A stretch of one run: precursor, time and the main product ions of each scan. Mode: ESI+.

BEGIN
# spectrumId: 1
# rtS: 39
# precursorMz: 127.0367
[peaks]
[74.9735:2]
[84.9596:14]
[86.9575:2]
[98.9997:2]
[99.0435:3]
[102.9681:4]
[107.9451:1]
[108.0407:2]
[109.0234:2]
[110.0583:3]
[120.9817:2]
[127.0385:100]
END

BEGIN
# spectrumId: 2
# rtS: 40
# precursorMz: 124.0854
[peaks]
[92.0009:5]
[105.0302:5]
[113.9617:3]
[122.0847:3]
[124.0864:100]
END

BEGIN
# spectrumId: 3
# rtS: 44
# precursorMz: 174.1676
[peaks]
[85.0633:5]
[156.1381:100]
[157.1421:11]
[174.1674:23]
END

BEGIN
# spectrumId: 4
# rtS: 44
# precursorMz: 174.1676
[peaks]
[85.0646:11]
[114.0904:5]
[156.1375:100]
[157.1420:14]
[174.1674:26]
END

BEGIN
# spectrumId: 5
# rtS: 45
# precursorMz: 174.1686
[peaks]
[85.0647:7]
[114.0922:6]
[156.1379:100]
[157.1427:13]
[174.1658:25]
END

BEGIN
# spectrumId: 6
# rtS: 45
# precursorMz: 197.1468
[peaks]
[95.0597:100]
[112.0872:87]
[113.0902:4]
[178.1335:14]
[197.1471:43]
END

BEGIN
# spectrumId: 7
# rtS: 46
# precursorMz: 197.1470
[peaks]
[85.0663:5]
[95.0597:100]
[112.0866:61]
[178.1330:21]
[197.1472:57]
END

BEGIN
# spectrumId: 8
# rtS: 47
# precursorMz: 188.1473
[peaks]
[86.0958:42]
[128.1064:56]
[129.1085:6]
[145.1330:100]
[146.1361:11]
[169.1353:9]
[188.1469:22]
END

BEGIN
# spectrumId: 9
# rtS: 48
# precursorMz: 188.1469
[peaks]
[86.0957:41]
[128.1061:59]
[129.1095:5]
[145.1330:100]
[146.1339:10]
[169.1341:7]
[188.1472:30]
END

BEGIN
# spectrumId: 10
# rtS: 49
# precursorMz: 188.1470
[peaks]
[86.0959:38]
[128.1062:65]
[129.1083:5]
[145.1332:100]
[146.1354:12]
[169.1358:6]
[188.1482:25]
END

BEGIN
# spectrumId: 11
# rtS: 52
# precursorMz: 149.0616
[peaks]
[105.0338:14]
[109.0999:2]
[121.0298:3]
[122.0198:5]
[125.0167:2]
[128.0218:3]
[132.0021:3]
[135.0156:3]
[137.0038:3]
[139.0509:2]
[149.0595:100]
END

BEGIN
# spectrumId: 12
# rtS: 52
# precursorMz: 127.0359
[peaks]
[81.0185:5]
[83.9735:3]
[84.9592:13]
[97.0154:5]
[102.9674:8]
[103.9755:5]
[108.0442:4]
[109.0285:7]
[120.9796:4]
[127.0390:100]
END

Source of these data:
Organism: Homo sapiens
Acquired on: impact
Sample: extract: ethanol-water (9:1); material: feces; method: C18 reverse phase, ESI positive, Maxis Impact HD; time: day 18; clinical group: healthy
Title: Malawi Legume Study
Tags: Stool, metabolomics
Repository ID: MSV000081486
